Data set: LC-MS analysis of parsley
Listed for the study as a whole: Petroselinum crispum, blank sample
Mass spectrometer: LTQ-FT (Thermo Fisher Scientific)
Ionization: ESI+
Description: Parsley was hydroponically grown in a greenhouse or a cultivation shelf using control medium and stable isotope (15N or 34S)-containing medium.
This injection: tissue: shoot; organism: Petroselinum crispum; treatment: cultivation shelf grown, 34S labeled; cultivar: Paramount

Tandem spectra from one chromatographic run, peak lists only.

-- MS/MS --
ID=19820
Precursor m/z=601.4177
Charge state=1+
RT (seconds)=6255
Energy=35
221.1336 (rel. 18),
222.1142 (rel. 8),
299.1779 (rel. 8),
366.3337 (rel. 10),
378.4102 (rel. 13),
392.3503 (rel. 7),
442.4202 (rel. 11),
490.0485 (rel. 7),
507.6566 (rel. 30),
508.4518 (rel. 100),
509.5179 (rel. 23),
564.3809 (rel. 14),
582.4517 (rel. 86),
583.5074 (rel. 25)

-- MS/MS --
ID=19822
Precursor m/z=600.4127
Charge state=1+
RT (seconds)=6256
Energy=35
209.1660 (rel. 6),
221.2115 (rel. 19),
281.2159 (rel. 8),
364.2364 (rel. 7),
365.3008 (rel. 6),
373.3546 (rel. 6),
377.4005 (rel. 9),
441.4565 (rel. 9),
489.4564 (rel. 6),
507.4449 (rel. 100),
508.5200 (rel. 26),
563.4955 (rel. 13),
581.4449 (rel. 58),
582.5426 (rel. 20)

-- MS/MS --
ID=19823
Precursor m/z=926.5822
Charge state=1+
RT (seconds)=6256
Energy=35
393.0259 (rel. 23),
596.6556 (rel. 19),
637.6580 (rel. 26),
643.5022 (rel. 26),
699.8264 (rel. 24),
702.1053 (rel. 29),
863.8215 (rel. 34),
865.7729 (rel. 40),
867.7708 (rel. 55),
879.5687 (rel. 31),
882.9112 (rel. 40),
890.0602 (rel. 20),
907.7162 (rel. 100),
909.0034 (rel. 24)

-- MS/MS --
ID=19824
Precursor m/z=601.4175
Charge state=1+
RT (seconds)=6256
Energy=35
221.1089 (rel. 19),
222.2068 (rel. 11),
352.3183 (rel. 6),
365.3177 (rel. 7),
378.4276 (rel. 6),
392.3817 (rel. 8),
442.2543 (rel. 6),
494.5435 (rel. 6),
507.5005 (rel. 24),
508.4382 (rel. 100),
509.5349 (rel. 25),
564.4061 (rel. 15),
582.4428 (rel. 83),
583.5161 (rel. 21)

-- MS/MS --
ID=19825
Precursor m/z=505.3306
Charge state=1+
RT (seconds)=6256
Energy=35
217.2363 (rel. 13),
251.1837 (rel. 6),
273.3312 (rel. 8),
299.0397 (rel. 6),
323.2132 (rel. 8),
370.3188 (rel. 8),
403.3010 (rel. 9),
405.1378 (rel. 9),
445.3886 (rel. 9),
462.3283 (rel. 7),
473.0010 (rel. 6),
477.1622 (rel. 10),
486.4607 (rel. 27),
487.4152 (rel. 100)

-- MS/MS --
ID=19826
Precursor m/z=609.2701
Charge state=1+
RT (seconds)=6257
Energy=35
531.3480 (rel. 13),
591.3590 (rel. 100)

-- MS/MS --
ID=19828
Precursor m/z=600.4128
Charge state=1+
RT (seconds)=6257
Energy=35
209.1953 (rel. 6),
221.1190 (rel. 22),
247.1874 (rel. 7),
281.3426 (rel. 7),
365.3582 (rel. 6),
377.2891 (rel. 8),
391.3754 (rel. 8),
441.4366 (rel. 7),
489.4682 (rel. 6),
507.4000 (rel. 100),
508.4920 (rel. 26),
563.4907 (rel. 10),
581.5229 (rel. 58),
582.5303 (rel. 22)

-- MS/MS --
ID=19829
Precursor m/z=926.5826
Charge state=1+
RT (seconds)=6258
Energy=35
365.0875 (rel. 48),
397.4406 (rel. 40),
631.7332 (rel. 33),
635.7944 (rel. 28),
648.3998 (rel. 60),
670.4645 (rel. 28),
751.4380 (rel. 33),
791.5101 (rel. 52),
826.3234 (rel. 41),
867.6581 (rel. 79),
869.0755 (rel. 40),
893.8969 (rel. 35),
907.5797 (rel. 100),
908.8281 (rel. 45)

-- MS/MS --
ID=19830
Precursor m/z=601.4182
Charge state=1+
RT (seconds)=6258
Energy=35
203.1883 (rel. 5),
221.1586 (rel. 19),
222.1938 (rel. 10),
233.1532 (rel. 6),
352.3591 (rel. 5),
365.3353 (rel. 9),
392.3013 (rel. 8),
442.4570 (rel. 7),
507.5880 (rel. 32),
508.4457 (rel. 100),
509.5432 (rel. 19),
564.4924 (rel. 9),
582.4937 (rel. 75),
583.5969 (rel. 17)

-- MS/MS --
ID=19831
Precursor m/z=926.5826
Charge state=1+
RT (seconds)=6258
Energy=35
333.2483 (rel. 4),
335.2250 (rel. 5),
493.5591 (rel. 7),
567.4606 (rel. 12),
585.5859 (rel. 100),
648.3231 (rel. 5),
729.3184 (rel. 6),
909.1202 (rel. 10),
909.8571 (rel. 6)

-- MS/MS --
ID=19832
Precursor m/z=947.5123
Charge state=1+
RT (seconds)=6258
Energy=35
669.4680 (rel. 100),
697.4044 (rel. 35),
772.7919 (rel. 5),
785.3562 (rel. 6),
928.6929 (rel. 6),
929.5798 (rel. 5)

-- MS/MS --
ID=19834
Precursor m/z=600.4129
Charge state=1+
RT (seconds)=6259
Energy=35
221.1194 (rel. 13),
233.1165 (rel. 5),
281.2728 (rel. 5),
364.3010 (rel. 6),
365.3041 (rel. 5),
377.4050 (rel. 8),
391.4038 (rel. 6),
441.3340 (rel. 7),
489.3528 (rel. 7),
507.3937 (rel. 100),
508.3895 (rel. 28),
563.4368 (rel. 10),
581.4816 (rel. 43),
582.4778 (rel. 21)

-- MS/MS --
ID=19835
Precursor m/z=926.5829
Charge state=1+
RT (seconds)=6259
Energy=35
529.4164 (rel. 55),
618.7689 (rel. 46),
646.6884 (rel. 73),
647.3270 (rel. 98),
719.6642 (rel. 53),
729.6223 (rel. 100),
791.4642 (rel. 63),
864.7402 (rel. 63),
867.7484 (rel. 64),
868.6802 (rel. 66),
890.2518 (rel. 81),
894.6618 (rel. 62),
907.6882 (rel. 69),
909.4217 (rel. 64)

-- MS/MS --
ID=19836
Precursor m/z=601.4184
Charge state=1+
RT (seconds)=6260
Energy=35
209.1489 (rel. 5),
221.1052 (rel. 13),
222.2328 (rel. 9),
365.3998 (rel. 7),
366.2443 (rel. 5),
378.3542 (rel. 10),
442.4042 (rel. 7),
494.4702 (rel. 6),
507.4341 (rel. 21),
508.4482 (rel. 100),
509.3978 (rel. 21),
564.5488 (rel. 9),
582.5327 (rel. 64),
583.5953 (rel. 14)

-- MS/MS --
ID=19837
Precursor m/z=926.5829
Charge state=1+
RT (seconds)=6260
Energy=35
337.2585 (rel. 5),
567.5067 (rel. 23),
585.5928 (rel. 100),
711.3992 (rel. 5),
729.4084 (rel. 12),
908.8121 (rel. 5),
909.6926 (rel. 6)

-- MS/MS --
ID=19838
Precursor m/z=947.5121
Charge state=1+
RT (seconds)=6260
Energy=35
565.6089 (rel. 6),
669.3925 (rel. 100),
697.3831 (rel. 43),
715.6428 (rel. 10),
719.7283 (rel. 5),
741.6946 (rel. 8),
785.6473 (rel. 13),
817.3483 (rel. 4),
851.6603 (rel. 5),
879.5161 (rel. 5),
897.6696 (rel. 4),
915.9579 (rel. 6),
928.4433 (rel. 4)

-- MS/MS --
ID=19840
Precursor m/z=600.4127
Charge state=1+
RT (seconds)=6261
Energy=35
221.2310 (rel. 16),
233.2688 (rel. 7),
281.2831 (rel. 7),
299.2847 (rel. 6),
364.2424 (rel. 7),
365.3369 (rel. 6),
377.3583 (rel. 8),
391.4526 (rel. 7),
441.3979 (rel. 9),
507.3903 (rel. 100),
508.3771 (rel. 31),
563.4831 (rel. 8),
581.4987 (rel. 47),
582.5900 (rel. 21)

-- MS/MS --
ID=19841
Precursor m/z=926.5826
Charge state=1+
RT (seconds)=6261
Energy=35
476.4459 (rel. 24),
588.5356 (rel. 24),
647.3355 (rel. 43),
651.4953 (rel. 28),
791.9315 (rel. 44),
793.5518 (rel. 26),
850.8272 (rel. 27),
851.5652 (rel. 33),
852.7336 (rel. 29),
868.9129 (rel. 50),
881.1378 (rel. 24),
881.7803 (rel. 43),
907.5038 (rel. 100),
908.9352 (rel. 29)

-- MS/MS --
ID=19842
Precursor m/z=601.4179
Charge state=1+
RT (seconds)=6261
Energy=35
207.2274 (rel. 4),
221.1479 (rel. 18),
222.1722 (rel. 9),
365.2739 (rel. 5),
378.4462 (rel. 6),
392.3607 (rel. 4),
442.4454 (rel. 7),
490.4129 (rel. 4),
507.4568 (rel. 25),
508.4464 (rel. 100),
509.5261 (rel. 17),
564.5202 (rel. 10),
582.4366 (rel. 65),
583.5573 (rel. 15)

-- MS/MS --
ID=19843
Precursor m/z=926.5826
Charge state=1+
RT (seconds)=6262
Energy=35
311.2021 (rel. 4),
567.5097 (rel. 15),
585.5596 (rel. 100),
729.5385 (rel. 13)

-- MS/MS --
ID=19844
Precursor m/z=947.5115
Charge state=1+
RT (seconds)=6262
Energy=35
669.4290 (rel. 100),
697.4706 (rel. 34),
785.6917 (rel. 5),
813.5049 (rel. 5)

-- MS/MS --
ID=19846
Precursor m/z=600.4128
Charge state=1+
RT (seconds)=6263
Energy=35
207.1433 (rel. 5),
221.1590 (rel. 19),
281.3505 (rel. 7),
364.3477 (rel. 6),
365.3541 (rel. 6),
377.3812 (rel. 7),
391.2906 (rel. 5),
441.3736 (rel. 9),
493.3658 (rel. 5),
507.4139 (rel. 100),
508.4496 (rel. 36),
563.4545 (rel. 9),
581.4992 (rel. 45),
582.6252 (rel. 19)

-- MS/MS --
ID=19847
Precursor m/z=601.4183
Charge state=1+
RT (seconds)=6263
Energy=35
208.1016 (rel. 5),
221.1197 (rel. 14),
222.1738 (rel. 7),
360.2983 (rel. 5),
365.3707 (rel. 6),
378.3917 (rel. 9),
392.4601 (rel. 6),
442.4241 (rel. 5),
494.4135 (rel. 5),
508.4547 (rel. 100),
509.5329 (rel. 23),
564.5148 (rel. 10),
582.4728 (rel. 70),
583.5461 (rel. 16)

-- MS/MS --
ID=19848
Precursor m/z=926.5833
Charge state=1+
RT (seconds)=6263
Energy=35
423.4470 (rel. 32),
585.6570 (rel. 58),
595.3964 (rel. 53),
626.5886 (rel. 38),
647.4847 (rel. 29),
680.2039 (rel. 36),
759.6274 (rel. 30),
762.8143 (rel. 35),
792.8644 (rel. 93),
845.0792 (rel. 62),
867.9405 (rel. 80),
880.9186 (rel. 29),
907.7274 (rel. 100),
908.6819 (rel. 52)

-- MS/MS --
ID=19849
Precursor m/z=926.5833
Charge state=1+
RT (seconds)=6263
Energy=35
335.3769 (rel. 4),
475.4167 (rel. 5),
567.5884 (rel. 25),
585.6201 (rel. 100),
648.4524 (rel. 4),
729.4909 (rel. 7),
867.5751 (rel. 6),
868.8705 (rel. 6),
908.8580 (rel. 5),
909.7674 (rel. 5)

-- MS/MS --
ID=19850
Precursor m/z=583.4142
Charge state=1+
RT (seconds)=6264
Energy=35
221.1594 (rel. 23),
233.1149 (rel. 9),
283.2788 (rel. 8),
301.2610 (rel. 7),
375.1765 (rel. 21),
379.2798 (rel. 6),
385.3955 (rel. 7),
477.4420 (rel. 7),
490.8343 (rel. 8),
491.4581 (rel. 37),
509.4216 (rel. 10),
547.4641 (rel. 17),
564.6006 (rel. 18),
565.5615 (rel. 100)

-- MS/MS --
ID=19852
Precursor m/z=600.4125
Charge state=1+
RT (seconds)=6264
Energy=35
207.1867 (rel. 5),
209.0219 (rel. 5),
221.1199 (rel. 17),
233.1086 (rel. 5),
364.3414 (rel. 5),
365.3318 (rel. 5),
377.2197 (rel. 10),
391.3533 (rel. 6),
441.3046 (rel. 9),
507.3830 (rel. 100),
508.5086 (rel. 32),
563.4697 (rel. 8),
581.4673 (rel. 44),
582.5558 (rel. 19)

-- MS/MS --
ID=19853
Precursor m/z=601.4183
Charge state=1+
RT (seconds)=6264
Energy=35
221.1176 (rel. 13),
222.2206 (rel. 8),
365.3876 (rel. 9),
377.2940 (rel. 6),
378.3858 (rel. 6),
442.3769 (rel. 10),
494.4186 (rel. 6),
507.6096 (rel. 29),
508.4625 (rel. 100),
509.5240 (rel. 20),
526.5092 (rel. 5),
564.5141 (rel. 12),
582.4650 (rel. 70),
583.6375 (rel. 16)

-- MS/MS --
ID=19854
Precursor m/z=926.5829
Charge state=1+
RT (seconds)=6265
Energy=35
585.4813 (rel. 76),
587.4109 (rel. 38),
588.3914 (rel. 39),
605.4296 (rel. 45),
655.7854 (rel. 34),
731.5983 (rel. 45),
767.7959 (rel. 37),
791.7437 (rel. 72),
825.8636 (rel. 44),
837.7831 (rel. 79),
867.7916 (rel. 53),
879.7966 (rel. 40),
907.6471 (rel. 96),
908.5729 (rel. 100)

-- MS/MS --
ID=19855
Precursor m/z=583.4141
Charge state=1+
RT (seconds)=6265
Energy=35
207.2189 (rel. 6),
209.1405 (rel. 7),
221.1171 (rel. 22),
247.2365 (rel. 9),
275.2784 (rel. 8),
283.2855 (rel. 6),
287.1779 (rel. 6),
379.4296 (rel. 6),
403.4012 (rel. 8),
491.5500 (rel. 36),
509.4944 (rel. 8),
547.6023 (rel. 12),
564.5045 (rel. 15),
565.5117 (rel. 100)

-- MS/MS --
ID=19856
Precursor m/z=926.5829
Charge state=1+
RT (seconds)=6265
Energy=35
567.6074 (rel. 12),
585.5096 (rel. 100),
729.4863 (rel. 4),
797.2313 (rel. 4),
908.7330 (rel. 6)

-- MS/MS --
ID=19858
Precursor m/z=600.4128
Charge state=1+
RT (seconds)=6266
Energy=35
207.2181 (rel. 6),
221.1158 (rel. 15),
233.1651 (rel. 5),
299.2301 (rel. 8),
377.4099 (rel. 5),
391.3480 (rel. 5),
401.3319 (rel. 4),
415.3730 (rel. 5),
441.4391 (rel. 8),
507.4080 (rel. 100),
508.4838 (rel. 28),
563.5109 (rel. 8),
581.4483 (rel. 45),
582.5131 (rel. 16)

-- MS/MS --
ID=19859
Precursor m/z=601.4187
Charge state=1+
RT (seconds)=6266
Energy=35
221.1328 (rel. 13),
222.2003 (rel. 7),
365.3795 (rel. 7),
378.3405 (rel. 5),
392.4050 (rel. 5),
442.4530 (rel. 7),
490.4097 (rel. 7),
507.5015 (rel. 21),
508.4329 (rel. 100),
509.4902 (rel. 19),
520.4048 (rel. 5),
564.5367 (rel. 11),
582.4710 (rel. 74),
583.4343 (rel. 19)

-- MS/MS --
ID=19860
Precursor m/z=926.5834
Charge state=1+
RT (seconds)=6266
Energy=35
412.4225 (rel. 58),
429.2835 (rel. 91),
564.7601 (rel. 43),
587.4706 (rel. 71),
646.4096 (rel. 41),
647.5012 (rel. 92),
728.6356 (rel. 40),
791.7830 (rel. 50),
867.7185 (rel. 100),
869.1978 (rel. 51),
879.5621 (rel. 77),
881.6743 (rel. 67),
907.8269 (rel. 85),
909.0195 (rel. 98)

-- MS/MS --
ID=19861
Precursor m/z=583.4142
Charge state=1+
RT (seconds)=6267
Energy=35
207.2013 (rel. 6),
209.1528 (rel. 6),
221.1370 (rel. 21),
247.1547 (rel. 7),
277.1405 (rel. 7),
287.3185 (rel. 8),
301.2843 (rel. 7),
375.3708 (rel. 17),
403.4945 (rel. 9),
491.5264 (rel. 36),
509.4202 (rel. 7),
547.4218 (rel. 15),
564.4932 (rel. 16),
565.5453 (rel. 100)

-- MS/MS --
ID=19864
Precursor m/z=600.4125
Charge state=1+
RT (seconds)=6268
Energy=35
209.0710 (rel. 5),
221.0441 (rel. 14),
281.2213 (rel. 4),
299.3496 (rel. 5),
364.3354 (rel. 5),
365.4166 (rel. 6),
377.3110 (rel. 6),
441.3835 (rel. 7),
493.3195 (rel. 5),
507.4123 (rel. 100),
508.4810 (rel. 27),
563.4576 (rel. 9),
581.4861 (rel. 45),
582.5587 (rel. 18)

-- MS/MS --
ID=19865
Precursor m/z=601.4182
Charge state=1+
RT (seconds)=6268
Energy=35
221.0590 (rel. 17),
222.1188 (rel. 8),
282.2322 (rel. 5),
365.4149 (rel. 8),
378.3156 (rel. 8),
392.4245 (rel. 6),
442.3971 (rel. 7),
507.4080 (rel. 24),
508.4044 (rel. 100),
509.4669 (rel. 21),
520.4941 (rel. 6),
564.4232 (rel. 10),
582.5312 (rel. 83),
583.5241 (rel. 23)

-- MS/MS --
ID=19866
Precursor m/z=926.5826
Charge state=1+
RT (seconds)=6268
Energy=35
373.3537 (rel. 17),
447.4737 (rel. 11),
463.4491 (rel. 15),
583.5804 (rel. 13),
631.3669 (rel. 12),
647.4863 (rel. 15),
705.6439 (rel. 16),
791.6288 (rel. 13),
792.4423 (rel. 15),
866.8558 (rel. 18),
867.7303 (rel. 23),
868.7855 (rel. 24),
907.7325 (rel. 100),
908.6600 (rel. 47)

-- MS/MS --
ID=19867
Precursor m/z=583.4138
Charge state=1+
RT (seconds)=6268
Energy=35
209.1553 (rel. 10),
221.1730 (rel. 29),
247.2218 (rel. 11),
275.2526 (rel. 9),
287.2458 (rel. 10),
301.2589 (rel. 11),
375.2704 (rel. 18),
403.3021 (rel. 13),
491.4261 (rel. 51),
503.4697 (rel. 11),
509.3996 (rel. 9),
547.5767 (rel. 18),
564.9385 (rel. 38),
565.6404 (rel. 100)

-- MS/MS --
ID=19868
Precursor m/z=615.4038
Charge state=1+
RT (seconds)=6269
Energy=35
221.0849 (rel. 25),
233.2833 (rel. 9),
271.2233 (rel. 7),
285.1702 (rel. 9),
286.2790 (rel. 27),
312.3419 (rel. 8),
377.1919 (rel. 11),
378.3752 (rel. 8),
389.4452 (rel. 13),
407.2549 (rel. 8),
505.3803 (rel. 14),
523.3409 (rel. 100),
579.6694 (rel. 11),
597.4429 (rel. 75)

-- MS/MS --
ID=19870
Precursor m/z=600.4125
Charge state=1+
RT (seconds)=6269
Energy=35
203.1793 (rel. 5),
209.1629 (rel. 5),
221.0705 (rel. 15),
233.1537 (rel. 5),
299.3096 (rel. 6),
364.3440 (rel. 5),
377.3626 (rel. 7),
391.3904 (rel. 7),
441.4598 (rel. 6),
507.4374 (rel. 100),
508.4312 (rel. 34),
563.4921 (rel. 9),
581.4958 (rel. 46),
582.5226 (rel. 19)

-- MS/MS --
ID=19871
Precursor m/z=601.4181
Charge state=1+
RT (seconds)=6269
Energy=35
221.1511 (rel. 13),
222.1524 (rel. 10),
364.0992 (rel. 6),
365.3654 (rel. 9),
377.3668 (rel. 6),
378.3817 (rel. 8),
442.3992 (rel. 8),
507.5363 (rel. 26),
508.4645 (rel. 100),
509.5185 (rel. 21),
520.3476 (rel. 6),
564.5848 (rel. 13),
582.5247 (rel. 91),
583.4869 (rel. 20)

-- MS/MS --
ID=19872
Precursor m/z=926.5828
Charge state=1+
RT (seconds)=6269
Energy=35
553.6467 (rel. 59),
571.6212 (rel. 39),
585.6021 (rel. 93),
647.6204 (rel. 34),
733.7944 (rel. 33),
750.4006 (rel. 49),
775.8135 (rel. 41),
791.7121 (rel. 100),
867.1818 (rel. 52),
867.9959 (rel. 43),
879.6199 (rel. 35),
880.9387 (rel. 52),
907.7729 (rel. 83),
908.8098 (rel. 89)

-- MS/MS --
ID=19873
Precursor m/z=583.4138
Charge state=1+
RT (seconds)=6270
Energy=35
221.1480 (rel. 23),
235.1602 (rel. 6),
247.2614 (rel. 9),
283.2084 (rel. 8),
349.4048 (rel. 6),
365.3495 (rel. 6),
375.3491 (rel. 16),
423.3109 (rel. 6),
425.4186 (rel. 6),
491.5725 (rel. 44),
509.3282 (rel. 6),
547.5328 (rel. 17),
564.6335 (rel. 13),
565.4980 (rel. 100)

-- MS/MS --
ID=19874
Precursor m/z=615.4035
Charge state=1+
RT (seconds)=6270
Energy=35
197.1610 (rel. 6),
207.1225 (rel. 7),
221.0973 (rel. 24),
233.1325 (rel. 8),
285.3069 (rel. 12),
286.3018 (rel. 24),
287.2754 (rel. 9),
289.0926 (rel. 6),
377.2641 (rel. 12),
389.4064 (rel. 11),
523.3865 (rel. 100),
579.5801 (rel. 10),
596.5843 (rel. 6),
597.4962 (rel. 61)

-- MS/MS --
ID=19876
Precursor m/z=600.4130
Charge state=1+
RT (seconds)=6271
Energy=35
209.2357 (rel. 7),
221.1241 (rel. 18),
233.1037 (rel. 5),
281.2883 (rel. 5),
299.3638 (rel. 5),
377.4131 (rel. 7),
391.3646 (rel. 5),
441.4562 (rel. 8),
493.4921 (rel. 5),
507.4273 (rel. 100),
508.5209 (rel. 29),
563.3835 (rel. 7),
581.4847 (rel. 53),
582.5529 (rel. 16)

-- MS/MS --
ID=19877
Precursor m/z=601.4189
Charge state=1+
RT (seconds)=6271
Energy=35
221.0751 (rel. 12),
222.1455 (rel. 7),
352.3457 (rel. 7),
365.3320 (rel. 6),
378.4492 (rel. 5),
391.3832 (rel. 5),
442.3809 (rel. 5),
507.4105 (rel. 21),
508.4222 (rel. 100),
509.4282 (rel. 14),
520.4492 (rel. 7),
564.4748 (rel. 13),
582.5041 (rel. 60),
583.4220 (rel. 15)

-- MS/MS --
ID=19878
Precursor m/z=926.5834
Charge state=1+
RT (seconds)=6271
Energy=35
580.4891 (rel. 17),
616.4462 (rel. 14),
628.5242 (rel. 14),
659.5541 (rel. 16),
725.5095 (rel. 12),
814.6550 (rel. 15),
850.0043 (rel. 17),
853.4773 (rel. 19),
865.0778 (rel. 12),
867.7441 (rel. 50),
868.7607 (rel. 18),
879.5900 (rel. 19),
881.7746 (rel. 25),
907.7744 (rel. 100)

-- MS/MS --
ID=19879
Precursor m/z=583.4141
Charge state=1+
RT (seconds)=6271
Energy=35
207.1250 (rel. 6),
209.0143 (rel. 10),
221.0894 (rel. 21),
247.1822 (rel. 7),
365.3650 (rel. 6),
375.4330 (rel. 16),
423.2855 (rel. 6),
425.4038 (rel. 7),
490.4341 (rel. 6),
491.4697 (rel. 34),
509.4775 (rel. 10),
547.5286 (rel. 17),
564.6833 (rel. 18),
565.4771 (rel. 100)

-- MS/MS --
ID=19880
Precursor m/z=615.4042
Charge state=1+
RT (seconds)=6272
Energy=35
207.1643 (rel. 7),
221.1038 (rel. 24),
233.2115 (rel. 7),
271.2454 (rel. 9),
297.2816 (rel. 7),
311.2826 (rel. 9),
312.3138 (rel. 7),
377.3395 (rel. 13),
389.3802 (rel. 9),
407.2885 (rel. 8),
523.3950 (rel. 100),
557.4136 (rel. 8),
579.4944 (rel. 11),
597.4603 (rel. 65)

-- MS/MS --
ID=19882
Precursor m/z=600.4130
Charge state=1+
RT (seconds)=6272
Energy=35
209.1745 (rel. 6),
221.2222 (rel. 20),
233.0422 (rel. 6),
281.2367 (rel. 7),
364.2307 (rel. 6),
377.2737 (rel. 9),
423.4708 (rel. 5),
441.4032 (rel. 5),
493.4523 (rel. 6),
507.4555 (rel. 100),
508.4238 (rel. 32),
563.5612 (rel. 9),
581.5568 (rel. 53),
582.5897 (rel. 19)

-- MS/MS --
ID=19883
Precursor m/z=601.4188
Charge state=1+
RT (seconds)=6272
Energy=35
221.0997 (rel. 14),
222.1912 (rel. 6),
352.3350 (rel. 8),
365.3139 (rel. 7),
374.4096 (rel. 6),
442.2731 (rel. 6),
490.3774 (rel. 7),
507.4150 (rel. 27),
508.4450 (rel. 100),
509.4322 (rel. 18),
520.4266 (rel. 8),
564.5038 (rel. 15),
582.5084 (rel. 74),
583.5103 (rel. 11)

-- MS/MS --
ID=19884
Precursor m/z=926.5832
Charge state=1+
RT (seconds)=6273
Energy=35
522.3135 (rel. 18),
583.1469 (rel. 29),
611.4213 (rel. 23),
646.7520 (rel. 23),
647.4220 (rel. 26),
691.6573 (rel. 19),
752.8942 (rel. 20),
791.5059 (rel. 55),
864.2404 (rel. 31),
865.7654 (rel. 18),
867.5136 (rel. 63),
868.3998 (rel. 64),
907.6653 (rel. 100),
908.6429 (rel. 36)

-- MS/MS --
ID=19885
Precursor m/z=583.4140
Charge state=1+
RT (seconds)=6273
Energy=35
167.0748 (rel. 9),
209.2273 (rel. 8),
221.0750 (rel. 25),
275.2704 (rel. 9),
301.2538 (rel. 9),
375.3003 (rel. 19),
401.4142 (rel. 7),
403.3798 (rel. 9),
490.6970 (rel. 10),
491.4865 (rel. 34),
509.3508 (rel. 9),
547.5554 (rel. 22),
564.6320 (rel. 26),
565.4927 (rel. 100)

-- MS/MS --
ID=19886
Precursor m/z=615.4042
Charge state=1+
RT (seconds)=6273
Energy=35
221.2128 (rel. 23),
225.2555 (rel. 7),
233.2201 (rel. 7),
285.2477 (rel. 8),
286.2301 (rel. 24),
287.1788 (rel. 7),
299.3034 (rel. 8),
377.3782 (rel. 15),
389.2209 (rel. 10),
407.3286 (rel. 8),
505.4946 (rel. 9),
523.3804 (rel. 100),
579.4980 (rel. 13),
597.4575 (rel. 73)

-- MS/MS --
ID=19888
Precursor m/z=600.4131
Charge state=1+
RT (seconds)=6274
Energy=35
209.1465 (rel. 6),
221.1427 (rel. 16),
233.1862 (rel. 6),
237.1600 (rel. 5),
364.3505 (rel. 5),
365.4289 (rel. 5),
377.3524 (rel. 7),
391.3882 (rel. 6),
441.3685 (rel. 10),
507.4050 (rel. 100),
508.4768 (rel. 30),
563.3740 (rel. 8),
581.5378 (rel. 46),
582.5567 (rel. 17)

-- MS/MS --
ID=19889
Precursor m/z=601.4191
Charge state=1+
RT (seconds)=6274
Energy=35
221.0707 (rel. 13),
222.1570 (rel. 7),
237.2227 (rel. 8),
352.2448 (rel. 6),
365.3160 (rel. 8),
378.2890 (rel. 7),
392.3923 (rel. 5),
442.3336 (rel. 6),
508.4365 (rel. 100),
509.5821 (rel. 16),
520.4618 (rel. 8),
564.4603 (rel. 11),
582.4884 (rel. 65),
583.5701 (rel. 15)

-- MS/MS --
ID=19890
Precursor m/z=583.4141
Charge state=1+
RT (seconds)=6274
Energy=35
167.0289 (rel. 9),
209.1902 (rel. 6),
220.9948 (rel. 17),
235.1164 (rel. 6),
277.2557 (rel. 7),
283.3500 (rel. 7),
349.2952 (rel. 7),
375.3903 (rel. 11),
403.3612 (rel. 10),
491.5223 (rel. 28),
509.5103 (rel. 8),
527.3144 (rel. 7),
547.6064 (rel. 14),
565.3631 (rel. 100)

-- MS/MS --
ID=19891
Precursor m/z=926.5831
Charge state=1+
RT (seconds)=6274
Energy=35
647.3578 (rel. 14),
706.3198 (rel. 20),
724.4221 (rel. 16),
792.6060 (rel. 17),
805.8217 (rel. 25),
835.4186 (rel. 15),
837.8119 (rel. 15),
863.5390 (rel. 19),
865.5004 (rel. 22),
867.6891 (rel. 100),
868.4439 (rel. 21),
889.7164 (rel. 19),
907.8301 (rel. 81),
908.7124 (rel. 30)

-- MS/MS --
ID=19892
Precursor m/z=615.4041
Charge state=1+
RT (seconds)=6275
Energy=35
207.1288 (rel. 9),
221.0841 (rel. 21),
233.1811 (rel. 9),
237.0689 (rel. 12),
286.2554 (rel. 33),
299.2181 (rel. 10),
377.2568 (rel. 11),
389.4145 (rel. 12),
407.3011 (rel. 10),
441.3320 (rel. 9),
505.4490 (rel. 11),
523.3819 (rel. 100),
579.5598 (rel. 11),
597.4714 (rel. 70)

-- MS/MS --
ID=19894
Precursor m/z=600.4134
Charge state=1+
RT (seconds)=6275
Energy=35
207.2037 (rel. 5),
209.1664 (rel. 4),
221.1214 (rel. 15),
364.3189 (rel. 5),
365.3233 (rel. 5),
377.3594 (rel. 7),
415.4495 (rel. 5),
441.3864 (rel. 6),
507.4521 (rel. 100),
508.5607 (rel. 25),
520.1038 (rel. 4),
563.4736 (rel. 8),
581.4904 (rel. 37),
582.5646 (rel. 17)

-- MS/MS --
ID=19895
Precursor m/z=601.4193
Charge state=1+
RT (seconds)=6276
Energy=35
221.1708 (rel. 14),
222.1600 (rel. 7),
352.2753 (rel. 9),
365.3308 (rel. 5),
378.4150 (rel. 6),
442.4006 (rel. 6),
490.4781 (rel. 6),
507.5056 (rel. 28),
508.4387 (rel. 100),
509.4434 (rel. 13),
520.3749 (rel. 12),
564.6072 (rel. 9),
582.4836 (rel. 58),
583.5624 (rel. 17)

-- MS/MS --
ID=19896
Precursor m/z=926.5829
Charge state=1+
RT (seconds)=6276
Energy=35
437.3636 (rel. 14),
587.4831 (rel. 14),
646.7614 (rel. 23),
707.7438 (rel. 12),
761.4852 (rel. 14),
791.6357 (rel. 34),
811.8583 (rel. 23),
826.9022 (rel. 14),
837.6885 (rel. 19),
865.8041 (rel. 16),
867.7520 (rel. 45),
868.6904 (rel. 27),
907.5519 (rel. 37),
908.9711 (rel. 100)

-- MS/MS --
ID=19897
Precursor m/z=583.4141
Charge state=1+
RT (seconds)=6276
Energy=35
167.0231 (rel. 16),
221.0916 (rel. 19),
235.2348 (rel. 8),
263.1282 (rel. 8),
301.2508 (rel. 7),
311.2323 (rel. 7),
375.4239 (rel. 14),
403.3661 (rel. 10),
477.5344 (rel. 7),
491.2876 (rel. 35),
509.4861 (rel. 6),
547.4994 (rel. 15),
564.6186 (rel. 31),
565.5878 (rel. 100)

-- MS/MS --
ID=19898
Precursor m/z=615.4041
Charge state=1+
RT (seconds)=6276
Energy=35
221.0619 (rel. 23),
233.2808 (rel. 8),
285.2112 (rel. 9),
286.2077 (rel. 28),
287.2477 (rel. 14),
297.1974 (rel. 8),
377.3362 (rel. 14),
389.4477 (rel. 11),
439.3054 (rel. 8),
523.3851 (rel. 100),
557.4084 (rel. 8),
579.3544 (rel. 12),
596.5788 (rel. 11),
597.4560 (rel. 78)

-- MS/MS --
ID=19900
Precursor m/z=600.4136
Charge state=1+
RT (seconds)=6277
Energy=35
209.2119 (rel. 5),
221.1524 (rel. 19),
233.1634 (rel. 5),
287.3394 (rel. 5),
364.3358 (rel. 5),
377.3429 (rel. 6),
391.3412 (rel. 6),
415.4636 (rel. 5),
441.3748 (rel. 6),
507.4273 (rel. 100),
508.4322 (rel. 32),
563.4120 (rel. 9),
581.4874 (rel. 43),
582.5156 (rel. 22)

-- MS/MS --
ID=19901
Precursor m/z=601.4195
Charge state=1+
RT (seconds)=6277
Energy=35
221.1658 (rel. 15),
222.2141 (rel. 6),
352.3831 (rel. 10),
365.4513 (rel. 5),
378.2942 (rel. 6),
442.4127 (rel. 5),
490.3490 (rel. 5),
507.4836 (rel. 19),
508.4237 (rel. 100),
509.4912 (rel. 16),
520.3992 (rel. 9),
564.4529 (rel. 12),
582.4717 (rel. 57),
583.5552 (rel. 18)

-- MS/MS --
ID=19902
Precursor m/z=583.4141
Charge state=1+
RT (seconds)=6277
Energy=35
167.0003 (rel. 18),
221.1959 (rel. 18),
247.2631 (rel. 10),
287.2754 (rel. 7),
375.3994 (rel. 14),
403.2972 (rel. 13),
425.4677 (rel. 11),
490.3807 (rel. 8),
491.4197 (rel. 28),
509.5187 (rel. 9),
525.4527 (rel. 8),
547.4575 (rel. 12),
564.6832 (rel. 35),
565.5258 (rel. 100)

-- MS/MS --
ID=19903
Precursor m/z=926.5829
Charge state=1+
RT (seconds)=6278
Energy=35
641.5523 (rel. 19),
646.3207 (rel. 20),
647.4284 (rel. 17),
669.5563 (rel. 16),
677.7228 (rel. 15),
774.8729 (rel. 25),
791.6909 (rel. 52),
792.7314 (rel. 23),
825.8435 (rel. 15),
868.0291 (rel. 48),
868.8307 (rel. 51),
881.3476 (rel. 18),
907.7349 (rel. 100),
908.8731 (rel. 35)

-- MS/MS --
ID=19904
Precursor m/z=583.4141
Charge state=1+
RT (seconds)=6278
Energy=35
167.1458 (rel. 21),
203.0954 (rel. 10),
221.1104 (rel. 14),
223.1473 (rel. 9),
235.2983 (rel. 10),
375.3619 (rel. 11),
443.3691 (rel. 13),
491.4338 (rel. 27),
492.3627 (rel. 24),
509.5062 (rel. 11),
547.5580 (rel. 17),
565.4954 (rel. 100),
566.4754 (rel. 50),
567.3651 (rel. 38)

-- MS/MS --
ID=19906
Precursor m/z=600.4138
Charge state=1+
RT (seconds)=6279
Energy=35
209.1915 (rel. 6),
221.2026 (rel. 15),
281.2388 (rel. 6),
364.3381 (rel. 5),
377.2349 (rel. 6),
391.3882 (rel. 6),
441.3550 (rel. 7),
493.4302 (rel. 4),
507.4068 (rel. 100),
508.4699 (rel. 26),
520.3591 (rel. 4),
563.5328 (rel. 6),
581.4576 (rel. 40),
582.4536 (rel. 18)

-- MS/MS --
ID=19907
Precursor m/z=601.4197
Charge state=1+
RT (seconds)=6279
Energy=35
209.1961 (rel. 7),
221.1361 (rel. 15),
237.1828 (rel. 7),
352.1799 (rel. 12),
378.3474 (rel. 7),
442.4102 (rel. 6),
494.4094 (rel. 7),
507.4012 (rel. 24),
508.4267 (rel. 100),
509.4907 (rel. 14),
520.3900 (rel. 18),
564.5021 (rel. 10),
582.4514 (rel. 61),
583.4775 (rel. 18)

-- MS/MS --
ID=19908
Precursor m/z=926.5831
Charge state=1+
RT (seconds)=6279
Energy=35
613.6080 (rel. 11),
639.4598 (rel. 16),
659.5571 (rel. 14),
669.6273 (rel. 11),
697.5889 (rel. 11),
791.6679 (rel. 16),
792.7104 (rel. 16),
865.7850 (rel. 23),
867.8947 (rel. 52),
868.9134 (rel. 19),
882.3232 (rel. 15),
889.6445 (rel. 15),
907.7068 (rel. 100),
908.7159 (rel. 25)

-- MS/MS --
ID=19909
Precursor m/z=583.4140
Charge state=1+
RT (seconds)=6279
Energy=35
166.9942 (rel. 40),
211.1665 (rel. 14),
221.0760 (rel. 23),
247.1792 (rel. 12),
313.2171 (rel. 12),
351.2061 (rel. 12),
425.3574 (rel. 17),
443.5258 (rel. 13),
490.5894 (rel. 15),
491.5025 (rel. 30),
509.4289 (rel. 15),
547.5689 (rel. 23),
564.9333 (rel. 84),
565.6770 (rel. 100)

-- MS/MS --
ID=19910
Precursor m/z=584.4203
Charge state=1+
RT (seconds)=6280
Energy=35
167.0366 (rel. 19),
195.0565 (rel. 11),
221.0859 (rel. 16),
237.1719 (rel. 13),
281.1189 (rel. 11),
283.1743 (rel. 9),
303.2604 (rel. 10),
375.3375 (rel. 12),
491.4197 (rel. 30),
492.3499 (rel. 22),
547.5743 (rel. 14),
565.4639 (rel. 100),
566.5001 (rel. 41),
567.3098 (rel. 19)

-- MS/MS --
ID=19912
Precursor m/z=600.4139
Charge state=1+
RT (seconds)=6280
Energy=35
221.0662 (rel. 20),
237.1309 (rel. 6),
281.1884 (rel. 6),
359.2497 (rel. 6),
365.2884 (rel. 7),
377.3134 (rel. 11),
391.2308 (rel. 6),
441.3840 (rel. 10),
507.3791 (rel. 100),
508.4985 (rel. 33),
520.3007 (rel. 6),
563.4202 (rel. 11),
581.5209 (rel. 53),
582.6225 (rel. 19)

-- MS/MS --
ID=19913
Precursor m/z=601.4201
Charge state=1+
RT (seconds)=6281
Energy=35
209.2145 (rel. 6),
221.1203 (rel. 18),
222.1488 (rel. 8),
237.2123 (rel. 11),
352.2581 (rel. 14),
365.3776 (rel. 6),
442.4014 (rel. 7),
507.4213 (rel. 24),
508.4169 (rel. 100),
509.4209 (rel. 15),
520.4070 (rel. 18),
564.5953 (rel. 14),
582.5220 (rel. 59),
583.5681 (rel. 16)

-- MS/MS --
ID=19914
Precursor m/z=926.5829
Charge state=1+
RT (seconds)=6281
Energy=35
309.3034 (rel. 11),
646.5726 (rel. 17),
647.3658 (rel. 30),
673.5611 (rel. 12),
761.6157 (rel. 13),
791.6771 (rel. 28),
792.6982 (rel. 13),
863.5643 (rel. 15),
866.1739 (rel. 14),
867.5858 (rel. 44),
879.6899 (rel. 16),
881.6151 (rel. 14),
897.7056 (rel. 23),
907.8626 (rel. 100)

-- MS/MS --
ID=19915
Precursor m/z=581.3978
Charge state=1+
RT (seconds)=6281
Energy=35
221.1570 (rel. 12),
375.3322 (rel. 18),
403.2388 (rel. 34),
404.3328 (rel. 15),
425.0627 (rel. 14),
490.7533 (rel. 16),
495.0318 (rel. 11),
509.3891 (rel. 28),
522.5507 (rel. 11),
523.4424 (rel. 25),
525.3297 (rel. 11),
551.3614 (rel. 11),
564.5280 (rel. 58),
565.5958 (rel. 100)

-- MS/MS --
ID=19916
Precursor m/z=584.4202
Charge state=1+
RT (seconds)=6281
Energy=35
167.0493 (rel. 28),
209.1664 (rel. 23),
221.1651 (rel. 34),
261.1968 (rel. 21),
281.0890 (rel. 27),
303.3422 (rel. 36),
323.2608 (rel. 22),
428.4288 (rel. 31),
491.4055 (rel. 35),
492.3981 (rel. 89),
548.6971 (rel. 23),
565.4903 (rel. 100),
566.4980 (rel. 96),
567.3544 (rel. 40)

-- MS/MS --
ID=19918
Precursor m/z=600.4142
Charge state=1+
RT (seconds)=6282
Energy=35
209.1873 (rel. 4),
221.2007 (rel. 17),
281.2520 (rel. 5),
352.3113 (rel. 4),
365.4070 (rel. 4),
377.3550 (rel. 6),
391.3112 (rel. 7),
441.3530 (rel. 10),
507.3848 (rel. 100),
508.4265 (rel. 32),
563.4583 (rel. 9),
581.5294 (rel. 39),
582.5043 (rel. 18)

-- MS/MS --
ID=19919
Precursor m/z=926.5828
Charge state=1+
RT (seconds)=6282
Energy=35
542.5773 (rel. 24),
579.3419 (rel. 29),
615.4815 (rel. 44),
629.3427 (rel. 34),
648.4308 (rel. 39),
669.4651 (rel. 32),
761.8163 (rel. 23),
791.7524 (rel. 57),
865.7917 (rel. 33),
867.7703 (rel. 79),
868.7708 (rel. 100),
881.7862 (rel. 49),
907.8325 (rel. 62),
908.7756 (rel. 65)

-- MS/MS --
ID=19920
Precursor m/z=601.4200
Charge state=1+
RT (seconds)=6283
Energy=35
221.0083 (rel. 23),
222.1079 (rel. 9),
237.1654 (rel. 12),
299.3301 (rel. 7),
325.3412 (rel. 11),
352.3639 (rel. 17),
378.3365 (rel. 8),
507.5728 (rel. 36),
508.4733 (rel. 100),
509.4586 (rel. 17),
520.4443 (rel. 22),
564.4681 (rel. 12),
582.5013 (rel. 79),
583.5323 (rel. 22)

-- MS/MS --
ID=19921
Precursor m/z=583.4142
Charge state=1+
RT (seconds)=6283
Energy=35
361.1564 (rel. 17),
395.3846 (rel. 11),
403.2615 (rel. 34),
404.2870 (rel. 15),
423.2877 (rel. 10),
490.3903 (rel. 11),
491.5129 (rel. 17),
523.3968 (rel. 17),
524.4547 (rel. 9),
537.2833 (rel. 10),
547.6012 (rel. 12),
551.4145 (rel. 15),
564.7603 (rel. 54),
565.5435 (rel. 100)

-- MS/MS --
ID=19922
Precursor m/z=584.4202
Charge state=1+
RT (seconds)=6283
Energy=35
167.0789 (rel. 22),
211.0936 (rel. 18),
221.1657 (rel. 16),
223.2596 (rel. 14),
281.2253 (rel. 17),
319.3253 (rel. 15),
323.3217 (rel. 15),
403.4114 (rel. 15),
461.4301 (rel. 16),
491.4169 (rel. 23),
492.4086 (rel. 33),
565.4619 (rel. 100),
566.4739 (rel. 76),
567.4410 (rel. 19)

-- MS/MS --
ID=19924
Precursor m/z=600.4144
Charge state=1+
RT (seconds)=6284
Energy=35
207.0606 (rel. 6),
209.2132 (rel. 5),
221.0928 (rel. 16),
281.2358 (rel. 6),
299.2737 (rel. 5),
359.4304 (rel. 5),
377.2961 (rel. 6),
391.3985 (rel. 6),
441.3195 (rel. 9),
507.4518 (rel. 100),
508.4040 (rel. 26),
563.5001 (rel. 8),
581.4926 (rel. 48),
582.5739 (rel. 25)

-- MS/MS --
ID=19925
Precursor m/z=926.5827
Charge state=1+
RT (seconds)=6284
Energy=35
631.7204 (rel. 19),
646.5052 (rel. 20),
647.3904 (rel. 21),
701.9482 (rel. 15),
761.3214 (rel. 14),
791.3776 (rel. 35),
792.6400 (rel. 14),
809.9344 (rel. 22),
865.8446 (rel. 43),
867.4922 (rel. 54),
868.6849 (rel. 26),
881.7886 (rel. 23),
907.6801 (rel. 100),
908.8482 (rel. 32)

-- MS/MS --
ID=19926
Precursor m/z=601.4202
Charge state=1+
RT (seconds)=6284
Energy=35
221.1208 (rel. 18),
222.1866 (rel. 11),
237.2778 (rel. 12),
325.3540 (rel. 7),
352.3635 (rel. 17),
378.3239 (rel. 9),
442.3925 (rel. 7),
507.4014 (rel. 30),
508.4252 (rel. 100),
509.5071 (rel. 16),
520.3693 (rel. 20),
564.6287 (rel. 11),
582.4883 (rel. 80),
583.4833 (rel. 19)

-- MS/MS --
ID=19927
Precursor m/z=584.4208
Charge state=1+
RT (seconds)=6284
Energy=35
167.1545 (rel. 26),
221.0687 (rel. 20),
247.2793 (rel. 15),
263.1419 (rel. 17),
303.2787 (rel. 16),
319.3318 (rel. 15),
323.3138 (rel. 15),
337.4055 (rel. 16),
491.5280 (rel. 50),
492.4145 (rel. 43),
547.4541 (rel. 24),
565.4880 (rel. 100),
566.4748 (rel. 42),
567.4789 (rel. 28)

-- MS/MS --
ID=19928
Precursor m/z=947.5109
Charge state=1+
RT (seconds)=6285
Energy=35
422.1348 (rel. 9),
566.4365 (rel. 14),
579.6118 (rel. 8),
654.0346 (rel. 10),
669.4688 (rel. 100),
675.4100 (rel. 6),
697.4022 (rel. 44),
715.0259 (rel. 7),
785.5732 (rel. 25),
829.5352 (rel. 10),
845.6894 (rel. 6),
886.7507 (rel. 11),
887.6009 (rel. 7),
902.0434 (rel. 9)

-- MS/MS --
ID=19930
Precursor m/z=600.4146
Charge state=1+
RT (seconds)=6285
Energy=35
207.1785 (rel. 5),
221.1861 (rel. 18),
281.1873 (rel. 5),
299.3261 (rel. 4),
352.3375 (rel. 5),
364.2464 (rel. 5),
377.3673 (rel. 8),
441.4348 (rel. 6),
507.3785 (rel. 100),
508.4490 (rel. 35),
520.4086 (rel. 5),
563.4438 (rel. 9),
581.4928 (rel. 40),
582.4947 (rel. 21)
